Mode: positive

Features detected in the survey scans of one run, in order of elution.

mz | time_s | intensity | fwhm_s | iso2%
263.932 | 4 | 3.1e3 | 3 | -
279.096 | 5 | 6.6e3 | 15 | -
237.077 | 5 | 3.4e3 | 3 | -
282.907 | 5 | 3.0e3 | 2 | -
271.920 | 6 | 3.9e3 | 2 | -
254.997 | 7 | 4.7e3 | 6 | -
282.907 | 8 | 3.1e3 | 2 | -
263.928 | 9 | 3.2e3 | 4 | -
236.992 | 9 | 3.5e3 | 2 | -
291.964 | 10 | 3.8e3 | 9 | -
218.974 | 11 | 3.0e3 | 6 | -
220.023 | 12 | 1.3e4 | 3 | -
220.169 | 13 | 3.4e3 | 4 | -
282.910 | 14 | 3.1e3 | 3 | -
236.989 | 15 | 3.1e3 | 3 | -
258.979 | 16 | 3.2e3 | 4 | -
156.990 | 16 | 7.8e3 | 1 | -
271.916 | 16 | 5.5e3 | 10 | -
100.958 | 16 | 4.5e3 | 2 | -
115.963 | 16 | 3.8e3 | 2 | -
98.961 | 16 | 1.1e4 | 2 | -
365.277 | 16 | 1.8e4 | 2 | -
295.120 | 16 | 1.5e4 | 2 | 63
305.148 | 16 | 8.2e3 | 2 | -
220.026 | 17 | 1.4e4 | 4 | -
259.143 | 17 | 6.6e3 | 2 | -
307.145 | 17 | 3.6e3 | 2 | -
160.181 | 17 | 6.2e3 | 2 | -
208.086 | 17 | 5.9e3 | 2 | -
146.164 | 17 | 2.0e4 | 2 | -
129.138 | 17 | 1.9e4 | 2 | -
112.111 | 17 | 1.5e4 | 2 | -
126.127 | 17 | 3.6e3 | 2 | -
278.208 | 17 | 3.5e3 | 2 | -
274.968 | 18 | 9.7e3 | 3 | -
213.208 | 18 | 7.8e3 | 3 | -
292.979 | 18 | 3.3e3 | 2 | -
239.966 | 18 | 2.1e4 | 3 | -
204.047 | 18 | 1.3e4 | 1 | -
100.548 | 18 | 1.2e4 | 2 | -
